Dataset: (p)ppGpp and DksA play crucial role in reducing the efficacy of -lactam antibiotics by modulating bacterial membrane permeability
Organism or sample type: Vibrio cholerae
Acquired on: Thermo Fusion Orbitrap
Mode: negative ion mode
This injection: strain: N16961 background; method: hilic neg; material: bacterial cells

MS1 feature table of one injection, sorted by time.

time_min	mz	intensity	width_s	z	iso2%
4.13	302.0996	6.2e3	18	-	-
4.13	302.7462	6.1e3	48	-	-
4.13	120.9287	5.6e3	55	-	-
4.13	468.2476	5.6e3	53	-	-
4.13	583.5112	5.5e3	48	-	-
4.13	279.0585	5.4e3	18	-	-
4.16	316.7230	3.8e4	57	-	-
4.16	260.7615	3.7e4	57	-	-
4.16	110.8999	2.1e4	60	-	-
4.16	259.8163	1.9e4	51	-	-
4.16	690.3807	1.7e4	51	-	-
4.16	540.5178	1.6e4	51	-	-
4.16	688.3836	1.6e4	51	-	-
4.16	106.0409	1.4e4	99	-	-
4.16	180.0526	1.4e4	18	-	-
4.16	359.7161	1.3e4	57	-	-
4.16	222.9681	1.1e4	53	-	-
4.16	708.3520	1.1e4	51	-	-
4.16	292.8378	1.1e4	58	-	-
4.16	509.5784	9.8e3	41	-	-
4.16	618.4455	8.7e3	51	-	-
4.16	149.0454	8.6e3	14	-	-
4.16	702.3601	7.5e3	48	-	-
4.16	970.1372	7.0e3	44	-	-
4.16	384.8308	7.0e3	43	-	-
4.16	462.5914	6.9e3	28	-	-
4.16	250.9732	5.9e3	28	-	-
4.16	178.9429	5.4e3	27	-	-
4.16	326.7519	5.3e3	43	-	-
4.16	552.4977	5.3e3	48	-	-
4.16	221.8425	4.9e3	34	-	-
4.16	119.0249	4.8e3	23	-	-
4.16	161.8423	4.8e3	18	-	-
4.19	178.0370	3.7e4	14	-	-
4.19	337.0904	1.5e4	16	-	-
4.19	464.5875	1.5e4	51	-	-
4.19	266.7961	1.5e4	57	-	-
4.19	185.0220	1.1e4	7	-	-
4.19	634.4193	1.0e4	51	-	-
4.19	278.8221	9.6e3	55	-	-
